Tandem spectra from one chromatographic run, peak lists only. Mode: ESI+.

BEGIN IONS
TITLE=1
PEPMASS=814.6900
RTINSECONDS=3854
184.0418 100
184.8925 9
629.6041 42
673.7584 24
796.7921 30
END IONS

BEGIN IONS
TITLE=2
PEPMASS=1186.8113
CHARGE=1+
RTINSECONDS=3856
1024.9705 100
1025.9868 13
END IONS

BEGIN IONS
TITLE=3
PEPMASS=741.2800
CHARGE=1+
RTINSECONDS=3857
171.1297 7
184.1438 7
322.3989 7
325.3598 12
371.4246 10
467.5631 13
473.4559 11
475.1155 7
492.5493 11
515.2817 6
519.7103 8
531.7832 17
532.5135 9
564.7084 11
579.8257 14
580.5580 9
599.6511 10
600.6992 7
624.7783 30
640.7225 10
651.6511 7
665.8442 7
668.7699 6
681.7662 9
682.6660 7
683.8579 19
684.8071 6
685.9053 18
691.0106 11
697.7235 12
705.8556 21
709.7734 11
722.8912 70
723.8500 100
724.7618 28
739.7002 7
END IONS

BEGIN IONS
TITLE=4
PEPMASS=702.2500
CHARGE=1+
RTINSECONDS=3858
207.1027 4
209.0175 7
221.1019 25
222.1608 13
223.1407 26
224.1435 6
225.0406 6
283.1000 5
295.2386 17
296.1754 14
297.1280 35
298.1476 9
299.0436 7
339.3358 28
364.2930 99
369.1462 13
370.1807 15
371.1505 38
372.1339 20
373.1535 21
390.3217 7
445.1204 5
446.2084 5
447.2295 6
521.0706 5
683.8579 28
685.0023 100
END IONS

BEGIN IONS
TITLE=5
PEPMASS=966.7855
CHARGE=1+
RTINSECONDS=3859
282.2598 90
283.1450 5
308.3483 100
310.3202 11
405.3252 6
406.3766 31
434.4266 6
468.5449 5
470.7659 7
496.6617 6
498.8235 6
530.6261 6
561.5585 7
577.6095 4
596.8834 9
597.7126 11
615.6577 5
628.7184 4
629.6639 9
684.8865 4
702.5593 6
811.6156 6
854.0098 6
854.9270 7
868.9102 5
905.7782 8
906.8743 15
908.8936 8
923.4772 5
932.0239 5
933.4457 8
947.9697 10
948.9752 36
949.8486 17
END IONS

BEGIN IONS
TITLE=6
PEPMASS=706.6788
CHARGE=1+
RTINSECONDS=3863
184.0578 36
184.9112 16
423.4250 7
424.4724 6
441.3950 5
451.6903 5
520.7369 5
525.6801 5
534.7152 10
548.7903 5
566.7150 11
577.7771 5
580.6415 9
604.8149 5
608.9153 10
609.7331 9
620.8115 7
630.7794 15
631.8298 94
637.7358 5
644.7587 5
646.8700 5
647.8314 7
649.0819 13
649.7914 100
650.6604 5
651.7438 5
660.9254 5
661.9044 6
662.8239 6
671.8904 9
672.7469 9
688.8777 41
689.7493 63
690.8351 15
691.9531 6
END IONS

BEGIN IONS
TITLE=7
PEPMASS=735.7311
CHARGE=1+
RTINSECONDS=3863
166.1275 6
184.1022 52
185.1177 6
368.4539 9
369.4011 9
450.5149 4
594.7223 10
630.6901 72
648.7115 100
652.6674 9
653.7610 7
677.8417 12
691.6074 14
692.6786 6
699.9041 5
700.8866 5
706.0836 5
716.7952 19
717.7578 28
718.8192 11
END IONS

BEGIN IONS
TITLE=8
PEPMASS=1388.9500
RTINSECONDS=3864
417.3880 8
572.5691 8
629.6697 19
660.8417 16
731.5439 21
759.4370 6
768.8361 16
775.6508 9
786.7683 22
806.7296 7
830.7505 5
840.6245 12
854.8878 6
885.6372 11
1023.8652 21
1025.1302 100
1049.7692 10
1052.0862 10
1091.9814 6
1097.0725 6
1160.4475 16
1178.2115 13
1187.2646 26
1201.1311 14
1229.5566 22
1273.4059 7
1274.9216 7
1276.1350 24
1311.0615 15
1343.5687 10
1370.5699 30
1371.6772 17
END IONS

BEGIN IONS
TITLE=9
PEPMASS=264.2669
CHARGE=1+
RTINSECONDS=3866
80.0686 4
85.0880 11
95.1053 10
109.0991 6
121.0604 21
134.9557 57
146.1446 19
149.1393 26
151.0906 5
152.0194 13
166.8670 12
173.9297 15
193.1779 6
194.0695 8
201.1263 6
204.2118 85
205.1404 10
206.1982 28
207.1733 55
213.0928 5
221.1288 39
228.9369 8
236.0825 18
246.1437 51
247.2090 100
247.8218 12
END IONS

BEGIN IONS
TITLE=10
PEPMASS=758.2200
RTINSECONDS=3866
149.0443 15
167.0549 8
184.0726 100
221.0835 13
225.0421 9
239.0939 10
281.0501 21
299.0606 39
341.0164 9
344.9756 4
355.0688 20
359.0274 27
415.0351 22
429.0876 13
503.1064 5
END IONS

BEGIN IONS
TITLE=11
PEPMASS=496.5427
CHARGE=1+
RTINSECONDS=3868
268.2878 100
269.2230 13
296.3391 67
297.3728 10
300.3502 7
480.2556 11
END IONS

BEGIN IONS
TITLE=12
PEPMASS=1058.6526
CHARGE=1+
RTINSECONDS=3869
334.6530 9
403.3617 10
419.4542 15
430.5025 11
431.4234 24
432.3910 24
449.4542 14
454.2097 16
455.3723 12
472.4154 20
483.3526 16
484.4163 9
497.4625 17
498.4823 55
499.4853 14
603.6362 13
605.6332 41
606.6440 100
607.7273 69
636.3461 8
706.9158 9
718.9574 9
774.7830 8
792.7650 13
807.3662 11
863.8307 8
867.9464 8
873.0251 9
957.1509 13
960.1656 10
997.9043 11
1000.6293 16
1021.0178 11
1023.9989 11
1039.9821 48
1041.1425 89
END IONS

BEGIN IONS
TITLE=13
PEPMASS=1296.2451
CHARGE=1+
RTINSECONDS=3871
298.3199 24
613.6259 30
640.5105 20
653.6191 46
657.5845 21
669.9291 16
685.6075 18
687.6636 27
699.5913 33
723.5765 36
730.0601 29
736.5581 17
826.6738 34
888.0411 24
908.7308 17
919.7518 16
934.0271 30
973.8813 19
987.1191 21
1031.0681 19
1043.3641 22
1068.3096 50
1086.8442 35
1097.2628 20
1136.9285 47
1176.1481 18
1178.3224 23
1183.7444 35
1238.1602 31
1240.1667 27
1253.2262 19
1254.9734 50
1262.2653 40
1265.2462 23
1280.3510 100
1281.4878 23
END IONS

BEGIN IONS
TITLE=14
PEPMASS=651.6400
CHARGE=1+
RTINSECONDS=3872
342.4126 8
593.7017 6
595.7239 4
605.7750 5
615.6155 6
632.8130 15
633.7665 100
634.7294 36
END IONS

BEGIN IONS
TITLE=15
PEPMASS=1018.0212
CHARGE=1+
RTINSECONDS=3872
100.0794 5
166.1585 16
184.7812 4
217.2288 4
219.8105 4
227.1997 6
284.9518 4
417.2938 9
496.5442 97
522.5593 100
776.9500 5
817.6221 5
827.2032 5
END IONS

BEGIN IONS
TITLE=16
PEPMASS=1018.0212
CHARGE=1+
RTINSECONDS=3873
496.7017 84
521.9292 6
522.6156 100
710.6234 5
733.7360 4
734.7267 6
935.8970 5
999.8633 15
1000.9733 9
END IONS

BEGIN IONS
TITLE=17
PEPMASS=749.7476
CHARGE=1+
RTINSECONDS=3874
184.0543 42
185.1132 14
390.4066 5
441.3806 5
465.4438 8
563.6615 5
564.7616 4
567.7935 4
606.7207 4
608.7207 20
609.6184 5
625.7010 17
626.7516 4
627.6828 5
632.7131 4
651.7814 10
662.7137 6
665.6327 5
689.8015 8
690.8628 5
691.7980 23
692.8555 5
693.5787 22
703.8236 5
706.6428 6
707.5740 15
713.9321 10
714.9565 7
717.8177 9
721.8346 7
731.7169 100
732.7429 27
741.4777 5
END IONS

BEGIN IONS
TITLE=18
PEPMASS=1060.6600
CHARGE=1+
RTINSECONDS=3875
431.4429 24
432.3383 21
433.9072 15
442.3378 18
447.4564 20
457.4174 37
458.3177 12
473.4579 24
476.5551 18
483.3133 20
498.3568 22
499.5146 41
510.8325 16
512.7620 17
550.5814 12
564.7804 37
580.7791 14
603.6412 15
607.7655 26
608.6996 20
777.7177 12
794.8171 19
840.7437 12
850.9270 14
903.0756 17
950.3143 13
973.5408 22
1002.1449 26
1003.0979 23
1014.6129 18
1025.0410 17
1026.3121 16
1029.0487 49
1042.1969 71
1043.1427 100
1043.9213 13
END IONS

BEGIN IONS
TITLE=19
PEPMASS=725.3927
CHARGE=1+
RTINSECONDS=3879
95.0854 5
109.1011 5
557.3737 26
613.4361 100
669.4977 27
END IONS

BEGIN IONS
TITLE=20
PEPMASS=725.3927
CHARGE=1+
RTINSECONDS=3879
351.3417 13
613.5288 11
669.5938 100
670.2996 5
681.6366 7
706.8097 6
707.8146 10
708.5039 5
END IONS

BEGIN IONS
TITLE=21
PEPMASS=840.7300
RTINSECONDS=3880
655.7830 14
678.8163 99
699.9144 8
780.7656 10
781.7866 100
793.6864 6
823.0021 7
END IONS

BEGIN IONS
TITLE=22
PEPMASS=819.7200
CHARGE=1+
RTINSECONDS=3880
184.0622 100
185.0215 24
186.0410 8
634.7244 4
801.7246 22
END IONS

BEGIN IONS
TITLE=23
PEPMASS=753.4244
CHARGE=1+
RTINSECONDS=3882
340.0228 20
361.4280 34
379.4557 100
697.6898 10
736.3103 43
END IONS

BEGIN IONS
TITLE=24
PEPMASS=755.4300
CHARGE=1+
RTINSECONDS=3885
340.0153 9
341.2277 10
342.1396 8
361.4482 29
363.4209 27
379.3812 88
380.4316 27
381.4420 60
398.4478 4
698.8254 7
699.6558 5
738.3262 100
END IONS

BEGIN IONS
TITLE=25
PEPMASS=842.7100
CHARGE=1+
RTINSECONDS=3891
184.0808 100
184.9946 17
657.7178 86
782.8046 7
783.7805 11
824.9630 40
END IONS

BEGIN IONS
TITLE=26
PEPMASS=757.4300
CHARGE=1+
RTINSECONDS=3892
184.1227 4
210.1992 5
340.1771 7
342.0476 16
343.1170 5
364.3633 36
365.3412 24
368.3691 5
380.4662 45
381.4401 100
390.2984 11
391.3071 17
392.4010 21
393.4202 13
394.2606 5
419.4204 8
487.4437 5
513.7123 6
516.5940 8
519.5770 5
616.8242 8
626.7985 9
640.8658 28
645.8953 6
669.8025 10
697.7678 11
698.6378 10
699.5929 7
701.7999 4
711.6249 4
721.7985 18
727.7914 4
738.8361 44
739.7896 91
740.5487 75
748.2996 5
END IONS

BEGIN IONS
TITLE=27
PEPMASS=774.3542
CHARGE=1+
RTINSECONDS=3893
184.0607 100
185.1316 6
339.2124 8
364.3014 8
365.2515 9
378.3274 5
379.3345 5
392.2656 6
393.2885 5
434.5214 4
435.5012 6
436.3065 5
632.6809 44
633.6826 53
642.7001 8
713.8577 13
714.8153 6
715.7712 6
716.7909 4
717.6787 8
718.7588 7
731.6804 12
737.9005 5
755.8368 64
756.8414 43
757.7705 7
END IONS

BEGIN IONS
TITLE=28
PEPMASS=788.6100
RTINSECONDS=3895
184.0774 100
185.0515 6
534.7303 4
603.6215 24
647.8126 4
769.9280 7
770.9541 12
END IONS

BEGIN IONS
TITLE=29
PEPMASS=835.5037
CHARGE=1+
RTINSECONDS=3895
146.9813 14
184.0728 26
185.0752 5
252.2679 5
264.2678 54
265.2707 21
278.2827 6
280.2982 5
282.2787 4
292.2987 44
293.3026 21
310.3081 6
652.5972 100
655.6678 4
723.5760 6
748.4924 12
776.5906 36
779.6544 5
END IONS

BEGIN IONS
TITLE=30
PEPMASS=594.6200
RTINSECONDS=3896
239.2501 8
295.3264 19
309.3313 8
310.3719 7
323.3686 12
328.3677 4
565.7433 11
566.7958 4
576.7714 100
577.6943 9
END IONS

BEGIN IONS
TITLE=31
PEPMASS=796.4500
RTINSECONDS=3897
184.0438 28
264.2371 16
265.1588 11
428.4975 28
477.3276 10
522.5691 14
523.4532 8
551.6536 17
589.7246 10
614.8440 7
615.6615 30
616.8064 30
633.7808 12
634.8531 24
655.6947 100
671.7526 6
672.8192 20
684.7804 6
698.5027 8
736.8060 13
737.6877 64
738.7976 8
739.8069 13
740.6855 33
747.7625 7
748.6664 5
752.8508 13
753.7727 27
754.8099 6
760.9150 6
763.7097 53
764.8688 6
768.9453 8
777.8899 46
778.8860 95
779.7517 22
END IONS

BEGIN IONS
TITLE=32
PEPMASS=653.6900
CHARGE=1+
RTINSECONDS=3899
597.6295 5
616.8469 6
617.8588 5
634.9037 76
635.8516 100
END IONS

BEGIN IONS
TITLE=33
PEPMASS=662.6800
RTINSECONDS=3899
607.4650 12
644.7189 100
645.7062 10
END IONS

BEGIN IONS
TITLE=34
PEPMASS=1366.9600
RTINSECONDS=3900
311.1752 29
443.4677 30
557.6968 28
686.7579 29
695.4324 31
702.4287 27
725.5783 45
732.8740 39
745.1758 23
756.7819 35
763.3231 42
764.5213 33
770.4673 27
772.5752 30
774.5245 27
789.5193 53
790.5597 42
807.2511 73
819.9177 38
845.4794 49
846.6270 25
855.0081 28
892.0217 28
929.9480 40
1111.7351 28
1226.0663 44
1235.5671 26
1243.7660 80
1277.4254 36
1305.3629 26
1312.9281 27
1322.5519 26
1336.9327 38
1348.8964 100
1349.5609 56
1350.2877 38
END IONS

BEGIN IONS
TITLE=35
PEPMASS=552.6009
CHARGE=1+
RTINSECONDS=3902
270.3149 5
282.3148 4
296.3305 10
300.3253 40
534.5546 8
552.6074 100
END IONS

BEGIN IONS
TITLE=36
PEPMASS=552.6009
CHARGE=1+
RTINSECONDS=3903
300.3164 100
301.2762 6
496.4234 8
534.6848 65
535.7332 6
END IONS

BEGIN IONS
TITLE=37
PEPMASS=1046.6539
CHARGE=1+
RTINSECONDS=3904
249.2062 17
325.1951 39
353.3436 18
379.3040 19
417.3177 22
429.3042 27
434.4565 15
443.2845 19
444.4647 14
445.4241 100
446.5424 29
457.4554 31
458.3957 16
460.4044 14
461.4819 35
462.4264 23
473.5609 13
483.3694 38
485.4507 21
496.6839 34
533.4543 12
536.8027 12
550.7555 66
561.5563 48
585.7163 12
587.5494 41
603.6552 16
665.5853 47
717.4974 23
769.6615 18
795.6652 52
805.8148 16
873.6415 49
987.0383 12
1028.1055 40
1029.0396 100
END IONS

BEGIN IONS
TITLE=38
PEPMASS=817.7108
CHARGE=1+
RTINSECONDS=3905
184.0989 100
185.1325 16
633.6462 14
800.8074 15
END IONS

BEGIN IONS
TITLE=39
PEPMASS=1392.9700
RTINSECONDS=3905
425.4230 34
521.5249 15
550.6514 8
556.4658 21
565.0171 15
575.3627 17
576.6693 14
598.5809 20
635.5513 7
662.9990 23
663.6307 11
778.5602 20
799.5785 88
800.6072 34
817.5537 45
818.7791 19
826.6443 27
827.5878 21
828.7075 31
844.7400 13
845.7603 49
846.6716 58
854.0826 45
871.5769 22
872.6035 100
881.5269 17
1027.2452 13
1056.9528 14
1190.0946 26
1191.3551 16
1302.1284 17
1347.1403 7
1357.2721 19
1360.7380 19
1374.9661 66
END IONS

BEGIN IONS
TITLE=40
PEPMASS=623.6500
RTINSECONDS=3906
268.3064 7
310.3783 5
323.3194 15
324.2583 13
356.4087 9
366.4363 6
539.7774 8
604.7715 42
605.7827 100
606.9165 14
END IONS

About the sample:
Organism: Homo sapiens
Instrument: LTQ Orbitrap Velos
Treatment: mock infection
Time: 48 h
Material: primary human airway epithelial cells
Method: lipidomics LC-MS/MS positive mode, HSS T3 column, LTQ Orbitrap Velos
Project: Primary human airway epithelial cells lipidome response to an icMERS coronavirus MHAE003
